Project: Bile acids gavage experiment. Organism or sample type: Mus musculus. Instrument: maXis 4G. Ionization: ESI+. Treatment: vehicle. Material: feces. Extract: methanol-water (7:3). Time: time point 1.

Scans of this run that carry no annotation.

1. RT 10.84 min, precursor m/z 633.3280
90.981 58
132.997 58
133.023 185
158.967 295
178.095 61
203.069 78
221.127 72
226.949 514
339.244 61
362.938 105
409.315 77
497.356 999
498.365 190
559.462 60

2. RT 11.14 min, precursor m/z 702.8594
90.980 79
139.077 54
158.964 158
171.062 53
175.137 56
226.952 999
227.954 97
228.949 73
362.928 262
364.926 54
390.257 70
430.913 73
448.295 88
505.334 90

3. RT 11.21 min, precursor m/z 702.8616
90.979 101
157.123 65
158.965 151
177.088 67
181.092 90
193.083 92
226.950 999
227.951 87
294.933 116
311.146 67
362.926 105
389.251 82
467.314 65
505.319 69

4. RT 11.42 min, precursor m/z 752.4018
103.079 65
157.087 60
208.134 63
226.955 126
247.187 69
270.975 84
295.151 87
353.190 60
709.370 999
710.377 417
711.297 73
711.372 541
712.371 322
713.380 120

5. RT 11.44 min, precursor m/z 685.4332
133.088 91
134.988 68
149.056 64
176.070 93
253.098 79
270.967 72
279.129 88
309.166 61
311.188 66
342.990 73
375.249 61
471.446 65
481.233 94
685.424 999

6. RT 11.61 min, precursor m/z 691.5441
135.005 58
175.034 59
205.054 58
226.940 72
238.109 66
242.085 64
317.102 63
331.203 64
351.177 70
353.264 75
364.290 62
391.215 60
688.441 136
691.537 999

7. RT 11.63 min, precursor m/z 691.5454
115.081 63
118.087 43
165.078 41
226.952 162
237.117 44
351.011 46
353.266 150
375.222 39
377.271 41
421.223 53
485.223 38
679.464 46
688.415 41
691.547 999

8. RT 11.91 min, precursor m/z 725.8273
115.079 33
175.135 29
186.123 57
215.144 61
253.101 49
315.003 45
381.150 27
438.789 27
563.382 38
685.431 999
686.433 546
687.439 115
723.539 24
725.828 43

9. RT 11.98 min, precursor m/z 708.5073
162.053 59
162.995 54
439.195 68
495.259 465
496.262 136
551.326 999
552.325 250
553.337 62
607.387 933
608.390 465
609.395 92
663.452 818
664.457 333
665.457 104

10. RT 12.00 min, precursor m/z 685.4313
685.431 999

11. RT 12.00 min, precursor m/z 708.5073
135.006 60
439.201 93
440.215 50
495.263 754
496.273 124
551.324 805
552.329 332
553.318 67
607.387 999
608.389 331
609.390 108
663.447 600
664.452 348
665.456 91

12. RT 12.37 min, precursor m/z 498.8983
90.982 102
123.044 101
158.966 283
197.079 97
209.073 73
211.091 74
213.075 64
226.950 999
227.959 80
228.953 62
237.118 61
253.139 125
295.092 64
365.154 64

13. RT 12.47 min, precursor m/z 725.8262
100.087 56
135.008 65
175.137 95
186.136 55
191.129 59
291.221 72
309.159 60
315.007 64
389.243 76
685.330 69
685.428 999
686.435 440
687.440 210
703.440 61

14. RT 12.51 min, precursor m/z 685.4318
90.980 49
135.005 67
163.037 47
195.060 45
195.110 54
226.947 74
252.964 45
255.115 74
295.163 43
341.012 43
342.056 41
411.306 44
683.638 53
685.435 999

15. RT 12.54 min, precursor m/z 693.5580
123.120 57
135.007 115
147.092 68
158.965 64
175.038 67
226.946 61
291.161 59
331.311 53
346.150 60
350.207 57
351.220 61
395.202 54
521.334 56
693.556 999

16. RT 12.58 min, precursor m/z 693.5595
123.047 27
223.092 26
226.953 55
234.119 25
243.023 26
311.006 27
312.294 37
353.266 137
354.265 36
395.169 30
407.191 25
421.152 30
531.506 25
693.561 999

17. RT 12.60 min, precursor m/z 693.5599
103.018 20
158.966 46
165.092 29
176.063 34
226.950 21
237.107 28
353.268 54
355.024 21
363.293 42
375.234 22
422.848 22
457.206 21
559.164 27
693.560 999

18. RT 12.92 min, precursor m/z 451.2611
123.044 305
124.051 143
134.022 116
135.005 999
175.035 257
177.015 202
179.068 321
193.080 139
221.114 122
237.114 114
246.070 106
275.162 127
279.116 119
279.155 113

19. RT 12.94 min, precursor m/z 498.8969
90.982 170
121.065 97
123.044 95
158.965 606
161.023 94
162.047 69
179.100 80
181.090 73
226.950 999
235.131 75
294.940 78
308.162 70
363.148 86
410.137 68

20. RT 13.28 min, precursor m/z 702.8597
90.981 36
158.967 118
184.077 13
200.955 21
216.933 16
226.952 999
227.953 37
228.962 13
294.943 45
339.285 13
362.926 153
430.913 60
431.915 18
582.275 15

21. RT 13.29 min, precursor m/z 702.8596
135.117 14
147.099 13
158.965 225
164.915 14
184.077 20
226.952 999
227.953 23
294.939 59
362.923 116
363.928 18
384.889 14
430.913 73
542.264 15
584.311 14

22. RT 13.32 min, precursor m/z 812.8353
146.985 113
158.965 85
184.075 999
200.954 167
202.958 44
226.955 216
270.984 44
336.924 342
404.917 80
472.895 128
540.882 57
757.415 45
809.621 55
810.606 48

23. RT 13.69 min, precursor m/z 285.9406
84.965 219
102.974 123
196.915 118
198.907 168
234.953 195
250.949 227
252.944 798
254.952 148
262.923 320
263.905 400
268.956 191
270.954 767
278.945 465
280.940 999
